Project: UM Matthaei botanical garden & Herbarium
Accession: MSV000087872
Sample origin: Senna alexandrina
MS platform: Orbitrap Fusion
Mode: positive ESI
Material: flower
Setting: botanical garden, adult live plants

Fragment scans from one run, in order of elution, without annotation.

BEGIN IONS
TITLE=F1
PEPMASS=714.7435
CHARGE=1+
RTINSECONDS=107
491.932 2
426.817 3
410.846 9
394.873 3
358.834 2
342.860 6
326.887 4
290.847 11
274.873 100
258.899 69
242.925 10
206.885 29
190.911 41
122.924 98
END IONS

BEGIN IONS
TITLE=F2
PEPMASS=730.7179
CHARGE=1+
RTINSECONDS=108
342.859 7
290.847 19
274.873 100
258.899 21
220.826 5
211.253 6
206.885 34
190.912 34
158.081 6
122.924 68
82.940 6
END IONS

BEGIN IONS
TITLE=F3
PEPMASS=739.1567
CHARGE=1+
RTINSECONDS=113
397.042 40
337.021 11
307.010 41
295.010 6
288.999 12
277.000 100
275.991 2
258.989 1
234.989 4
216.979 5
204.979 1
198.968 3
186.969 2
174.969 2
END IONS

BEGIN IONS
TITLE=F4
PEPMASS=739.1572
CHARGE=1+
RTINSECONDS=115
484.082 7
397.042 38
337.022 9
307.011 33
277.000 100
175.923 6
144.003 5
113.103 6
99.104 5
END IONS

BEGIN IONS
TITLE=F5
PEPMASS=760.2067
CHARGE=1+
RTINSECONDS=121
595.124 17
433.073 4
415.064 24
387.070 50
369.060 22
238.870 3
166.086 100
120.081 67
94.972 2
71.878 3
END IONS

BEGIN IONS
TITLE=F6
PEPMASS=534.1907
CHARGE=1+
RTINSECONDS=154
498.961 2
436.103 2
387.119 9
369.111 100
351.100 4
335.292 7
335.257 2
335.052 2
324.090 2
255.922 2
240.053 13
222.043 21
213.225 2
166.086 3
END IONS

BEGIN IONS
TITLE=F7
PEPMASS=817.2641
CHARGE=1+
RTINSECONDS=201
746.440 4
577.159 4
335.348 5
335.315 6
328.959 3
205.097 49
188.070 100
179.034 3
165.018 8
125.060 21
58.010 3
END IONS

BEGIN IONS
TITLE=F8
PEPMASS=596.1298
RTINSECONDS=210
596.130 26
560.147 21
542.136 22
524.126 19
482.116 20
458.116 54
440.105 24
428.105 27
416.068 30
410.094 29
388.073 100
387.070 38
380.083 25
370.063 43
END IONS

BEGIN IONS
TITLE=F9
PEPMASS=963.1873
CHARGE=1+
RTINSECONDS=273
843.142 41
753.112 10
747.607 13
723.100 100
519.079 37
501.070 35
483.059 15
447.059 19
441.051 12
435.058 13
429.049 63
417.049 82
411.038 19
399.037 41
END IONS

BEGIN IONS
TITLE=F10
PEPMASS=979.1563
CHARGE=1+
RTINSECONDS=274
763.073 56
739.074 66
721.062 45
681.067 25
517.042 69
499.031 99
481.021 90
469.022 28
457.020 100
445.020 44
433.021 55
427.010 66
415.013 36
384.999 58
END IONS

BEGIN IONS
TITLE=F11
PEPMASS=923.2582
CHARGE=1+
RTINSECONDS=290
471.128 16
453.116 13
445.112 16
435.106 15
423.106 13
397.090 8
393.102 22
369.096 17
367.080 15
343.080 19
339.086 26
313.070 14
299.091 12
231.064 100
END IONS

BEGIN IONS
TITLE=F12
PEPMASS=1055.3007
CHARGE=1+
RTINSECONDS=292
471.127 31
463.122 100
445.112 91
435.107 20
427.101 39
409.090 33
397.090 47
393.096 27
369.096 36
367.080 55
343.080 89
339.086 21
313.070 38
285.075 21
END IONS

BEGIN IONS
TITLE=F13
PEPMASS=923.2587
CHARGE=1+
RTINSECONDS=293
471.128 34
453.117 22
445.112 26
435.106 24
427.102 16
423.106 23
393.093 37
369.096 32
367.080 23
343.081 30
339.086 47
313.070 21
299.091 21
231.065 100
END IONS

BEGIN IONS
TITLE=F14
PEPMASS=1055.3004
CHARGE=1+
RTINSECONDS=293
471.128 26
463.122 100
445.112 88
435.107 17
427.101 45
409.091 29
397.091 47
393.096 26
369.096 31
367.080 56
343.080 80
339.085 18
313.070 38
285.075 22
END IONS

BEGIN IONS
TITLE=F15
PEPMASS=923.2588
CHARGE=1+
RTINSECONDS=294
471.128 25
453.117 19
445.112 19
435.106 19
423.106 18
409.089 13
393.093 31
369.095 25
367.080 17
343.080 22
339.085 30
313.070 16
299.090 17
231.065 100
END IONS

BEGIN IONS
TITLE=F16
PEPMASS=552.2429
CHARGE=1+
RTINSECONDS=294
449.180 12
390.125 1
372.114 1
289.142 1
287.127 100
245.080 32
104.071 3
85.029 1
END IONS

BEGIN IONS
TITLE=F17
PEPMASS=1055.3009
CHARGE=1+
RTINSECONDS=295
471.127 28
463.123 100
453.116 18
445.112 84
427.101 45
409.091 29
397.091 50
393.096 30
369.096 29
367.080 54
343.080 83
339.085 19
313.070 35
285.075 24
END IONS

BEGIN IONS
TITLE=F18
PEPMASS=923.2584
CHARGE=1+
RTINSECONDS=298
471.127 15
453.117 15
445.112 14
435.107 16
427.103 10
423.105 15
393.102 19
369.096 16
367.080 17
343.080 19
339.085 27
313.070 11
299.090 13
231.065 100
END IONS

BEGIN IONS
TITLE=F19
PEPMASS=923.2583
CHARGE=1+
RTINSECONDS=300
471.128 41
453.117 37
445.112 38
435.106 27
423.106 31
397.090 23
393.093 52
369.096 35
367.081 28
343.080 37
339.086 55
313.070 25
299.091 28
231.065 100
END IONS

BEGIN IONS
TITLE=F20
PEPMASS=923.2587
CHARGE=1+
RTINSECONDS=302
471.128 76
453.117 58
445.112 63
435.106 48
427.101 38
423.106 56
393.094 81
369.096 67
367.081 56
343.081 68
339.085 100
313.070 52
299.091 51
231.065 94
END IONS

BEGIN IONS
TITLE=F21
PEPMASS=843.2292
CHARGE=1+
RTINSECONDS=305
670.496 2
419.131 4
359.111 4
287.054 100
257.080 4
251.091 18
233.080 5
215.070 3
201.075 2
198.853 2
177.054 13
157.086 4
117.055 2
83.049 2
END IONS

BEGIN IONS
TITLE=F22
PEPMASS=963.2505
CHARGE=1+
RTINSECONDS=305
963.251 100
824.298 5
729.287 5
597.135 29
539.140 5
513.155 17
473.081 8
447.105 9
407.115 5
389.104 22
293.042 5
287.055 24
207.065 14
177.054 16
END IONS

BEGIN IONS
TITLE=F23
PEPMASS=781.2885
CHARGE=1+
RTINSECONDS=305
387.163 4
341.103 7
299.091 13
275.091 29
257.080 11
233.080 100
225.111 11
215.070 9
207.101 57
189.090 13
179.106 4
165.091 35
161.096 43
137.096 7
END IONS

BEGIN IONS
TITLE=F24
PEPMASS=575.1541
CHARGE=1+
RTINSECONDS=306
557.141 4
539.129 2
451.101 59
433.091 14
429.081 4
419.075 2
415.079 2
411.069 6
305.102 13
271.059 100
255.064 7
207.028 3
189.018 6
109.028 5
END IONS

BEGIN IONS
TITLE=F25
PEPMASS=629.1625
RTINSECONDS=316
611.207 5
587.158 1
570.147 1
569.141 100
568.134 2
567.219 27
541.147 2
527.191 1
485.177 3
410.133 5
341.137 1
305.101 1
266.057 5
217.050 1
END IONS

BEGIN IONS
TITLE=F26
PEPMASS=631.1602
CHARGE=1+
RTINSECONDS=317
631.158 100
613.153 24
596.487 8
579.435 8
571.150 14
467.094 83
449.082 20
395.073 22
347.053 9
279.086 36
227.139 10
207.064 33
82.913 10
71.050 9
END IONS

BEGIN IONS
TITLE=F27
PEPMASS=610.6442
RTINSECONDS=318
464.126 33
463.122 9
447.117 11
446.115 84
445.111 30
429.109 12
428.105 100
427.101 39
410.094 38
409.091 14
382.099 12
314.073 19
313.070 13
85.029 18
END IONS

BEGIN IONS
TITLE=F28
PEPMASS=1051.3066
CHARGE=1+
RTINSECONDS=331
707.173 8
453.117 23
445.112 90
435.106 25
427.102 100
409.091 51
393.116 7
383.075 8
381.095 14
367.081 8
339.085 10
313.070 26
299.091 20
231.065 78
END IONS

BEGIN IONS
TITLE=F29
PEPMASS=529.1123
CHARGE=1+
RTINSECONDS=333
529.116 2
271.059 74
259.060 100
217.049 16
END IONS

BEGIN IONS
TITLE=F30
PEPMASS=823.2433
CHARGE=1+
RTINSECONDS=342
759.474 1
747.549 2
599.189 2
575.190 100
557.180 22
533.181 4
529.188 3
408.701 2
288.098 15
270.088 2
269.081 3
127.039 3
109.028 1
85.029 3
END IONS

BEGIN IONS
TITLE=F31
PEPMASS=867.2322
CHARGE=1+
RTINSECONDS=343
543.124 2
447.126 4
435.128 81
421.112 57
285.075 84
273.075 100
271.059 10
259.059 73
231.064 11
217.049 2
147.978 1
END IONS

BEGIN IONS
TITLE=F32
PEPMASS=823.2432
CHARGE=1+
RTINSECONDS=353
575.190 100
557.180 25
539.169 1
533.180 4
529.185 3
515.169 2
288.099 17
270.088 4
269.080 6
127.039 2
109.029 1
85.029 2
END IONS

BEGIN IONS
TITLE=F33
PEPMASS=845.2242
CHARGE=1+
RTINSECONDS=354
845.224 32
801.235 12
597.172 100
596.165 13
579.161 4
310.079 6
271.041 2
END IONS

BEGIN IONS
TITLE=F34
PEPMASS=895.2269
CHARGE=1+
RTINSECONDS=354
463.124 12
445.112 100
433.112 89
427.101 32
415.101 36
409.092 17
397.090 44
393.094 7
387.107 12
379.082 9
369.096 17
367.080 29
343.081 45
313.071 27
END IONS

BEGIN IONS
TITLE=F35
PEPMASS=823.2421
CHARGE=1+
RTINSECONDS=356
740.194 2
575.190 100
557.179 26
533.178 3
529.187 2
519.217 1
288.099 14
270.088 2
269.081 6
224.098 1
145.049 2
127.039 1
112.951 1
85.029 2
END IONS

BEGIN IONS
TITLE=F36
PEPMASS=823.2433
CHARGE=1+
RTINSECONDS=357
575.190 100
557.179 22
539.173 1
533.179 7
529.185 3
515.170 3
288.099 22
270.088 4
269.080 7
245.080 1
127.039 2
97.028 1
END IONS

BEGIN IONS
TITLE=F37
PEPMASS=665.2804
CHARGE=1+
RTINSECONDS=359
341.101 5
323.091 13
299.092 12
275.118 4
275.091 23
271.061 4
257.081 13
253.143 6
235.133 8
233.080 100
217.122 7
215.070 10
211.133 5
191.070 4
END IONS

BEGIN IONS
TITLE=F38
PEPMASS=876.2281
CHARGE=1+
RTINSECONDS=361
801.195 12
747.181 13
746.238 7
729.178 25
609.122 11
601.115 100
599.132 9
585.119 12
583.104 6
571.160 9
569.143 28
553.148 11
177.033 7
155.081 7
END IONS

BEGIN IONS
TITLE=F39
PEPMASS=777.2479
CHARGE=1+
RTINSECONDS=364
569.154 25
515.144 38
442.128 16
427.102 100
409.091 47
343.081 21
341.065 35
329.065 30
313.070 37
273.123 98
261.123 23
200.106 19
188.070 44
130.064 14
END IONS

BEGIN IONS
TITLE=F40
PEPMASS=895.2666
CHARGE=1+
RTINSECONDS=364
670.478 4
511.659 3
435.128 91
361.778 3
335.390 5
299.091 13
273.075 100
231.065 7
183.109 3
169.922 3
66.048 2
END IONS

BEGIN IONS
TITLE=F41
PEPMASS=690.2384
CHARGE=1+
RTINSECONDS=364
544.183 9
482.144 34
450.865 7
428.133 26
427.101 56
409.090 13
343.080 45
341.065 16
329.065 16
327.048 8
313.070 14
186.112 100
174.112 15
128.107 14
END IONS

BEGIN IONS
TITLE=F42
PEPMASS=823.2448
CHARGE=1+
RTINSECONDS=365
674.053 5
575.190 100
557.178 46
539.169 71
515.172 26
270.087 6
269.081 27
245.080 6
159.028 11
145.049 8
127.038 11
109.028 8
97.029 5
85.029 11
END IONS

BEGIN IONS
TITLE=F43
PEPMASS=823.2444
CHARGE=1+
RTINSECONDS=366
780.548 5
575.190 100
571.527 5
557.180 42
539.171 50
515.172 28
497.161 6
269.081 26
245.078 6
159.028 5
145.048 6
138.041 4
127.039 8
85.029 12
END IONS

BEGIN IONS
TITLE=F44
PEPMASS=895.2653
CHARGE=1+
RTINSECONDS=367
534.376 3
475.160 5
421.112 58
313.106 69
271.060 9
259.059 100
217.049 11
186.184 2
75.899 1
END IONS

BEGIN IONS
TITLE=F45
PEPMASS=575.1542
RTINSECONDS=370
557.135 6
539.130 2
519.231 2
465.117 15
451.099 5
447.108 3
327.121 2
305.101 9
288.099 3
271.059 100
221.044 7
203.034 4
109.101 2
95.086 2
END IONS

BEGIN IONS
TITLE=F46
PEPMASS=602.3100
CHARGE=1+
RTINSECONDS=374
602.311 4
527.278 5
455.256 100
370.240 7
352.229 12
335.203 3
295.226 3
277.215 10
273.126 3
272.118 13
233.080 4
231.042 2
209.154 4
170.099 5
END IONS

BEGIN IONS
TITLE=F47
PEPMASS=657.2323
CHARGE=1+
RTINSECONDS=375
657.231 29
639.221 100
601.168 29
583.158 54
565.149 27
555.163 5
541.151 5
523.136 12
503.132 13
349.973 4
305.101 10
255.064 13
176.982 4
161.182 4
END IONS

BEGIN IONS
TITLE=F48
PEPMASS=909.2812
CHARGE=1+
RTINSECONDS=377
489.175 30
435.127 56
421.112 25
343.082 2
327.122 100
313.107 6
285.075 11
273.075 81
259.060 37
231.064 11
217.050 2
157.087 1
END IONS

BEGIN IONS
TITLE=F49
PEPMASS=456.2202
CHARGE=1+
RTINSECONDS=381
456.218 7
382.146 100
338.156 14
321.314 2
307.766 2
299.091 5
294.166 6
292.114 6
264.120 18
220.131 6
208.130 89
184.132 2
158.117 4
108.012 2
END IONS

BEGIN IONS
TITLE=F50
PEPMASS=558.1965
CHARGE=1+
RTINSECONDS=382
496.160 19
442.148 14
427.101 23
409.091 22
371.076 10
343.080 24
341.064 22
329.065 9
313.070 24
200.128 100
188.128 22
154.122 10
142.122 18
132.102 7
END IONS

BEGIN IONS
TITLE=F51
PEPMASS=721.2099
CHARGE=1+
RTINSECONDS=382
433.108 1
327.120 1
301.106 45
289.106 100
283.096 1
271.095 5
271.059 43
259.095 1
247.096 9
234.084 1
233.080 6
END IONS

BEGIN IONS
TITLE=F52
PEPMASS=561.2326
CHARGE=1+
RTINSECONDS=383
561.232 17
489.175 39
435.126 1
399.179 6
393.116 2
327.122 100
285.075 7
273.075 3
231.065 10
END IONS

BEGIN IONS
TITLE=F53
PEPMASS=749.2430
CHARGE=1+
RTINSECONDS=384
517.169 2
499.156 2
469.149 2
355.117 4
337.145 2
337.106 27
325.106 19
307.097 3
305.080 8
293.081 3
233.080 100
215.070 6
201.054 7
137.059 5
END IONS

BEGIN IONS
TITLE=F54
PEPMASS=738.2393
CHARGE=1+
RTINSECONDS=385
530.144 28
476.133 24
427.102 55
409.091 22
371.074 12
343.080 25
341.065 17
329.064 13
327.047 6
313.069 15
304.262 9
234.112 100
222.112 17
176.107 11
END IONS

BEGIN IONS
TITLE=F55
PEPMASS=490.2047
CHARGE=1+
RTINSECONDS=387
490.210 3
416.131 100
398.121 3
372.140 18
328.151 9
328.122 6
327.125 3
326.100 9
310.140 3
298.104 25
254.115 3
242.115 83
237.097 6
198.125 7
END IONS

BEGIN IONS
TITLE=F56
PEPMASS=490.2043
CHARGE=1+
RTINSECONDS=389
477.076 3
416.130 84
398.123 4
372.141 23
334.136 3
328.153 10
328.122 8
327.124 5
326.098 7
298.105 24
254.115 3
242.115 100
198.125 8
188.069 4
END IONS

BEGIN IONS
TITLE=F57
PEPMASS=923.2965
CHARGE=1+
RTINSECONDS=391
865.135 3
836.870 3
820.744 3
743.829 3
641.408 2
503.189 6
435.128 75
421.115 3
341.138 9
327.121 12
285.075 7
273.075 100
259.060 3
231.064 9
END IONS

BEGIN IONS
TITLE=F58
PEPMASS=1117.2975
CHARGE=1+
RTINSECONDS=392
1117.296 17
1097.560 2
971.238 15
970.228 3
809.185 100
793.192 4
791.175 7
763.176 2
751.384 2
285.247 2
224.835 2
82.928 2
82.884 1
END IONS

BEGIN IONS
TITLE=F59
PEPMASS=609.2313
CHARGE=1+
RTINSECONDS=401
489.175 31
427.102 3
397.094 2
373.089 4
327.122 100
313.070 3
301.070 10
293.023 2
285.076 8
231.064 13
204.788 2
122.022 2
113.112 2
82.917 2
END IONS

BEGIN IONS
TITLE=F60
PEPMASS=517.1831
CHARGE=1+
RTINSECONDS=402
517.183 100
475.099 3
473.156 7
398.134 4
397.125 87
369.092 9
356.086 6
353.099 13
303.921 2
285.076 3
253.194 21
251.178 4
211.148 2
159.116 2
END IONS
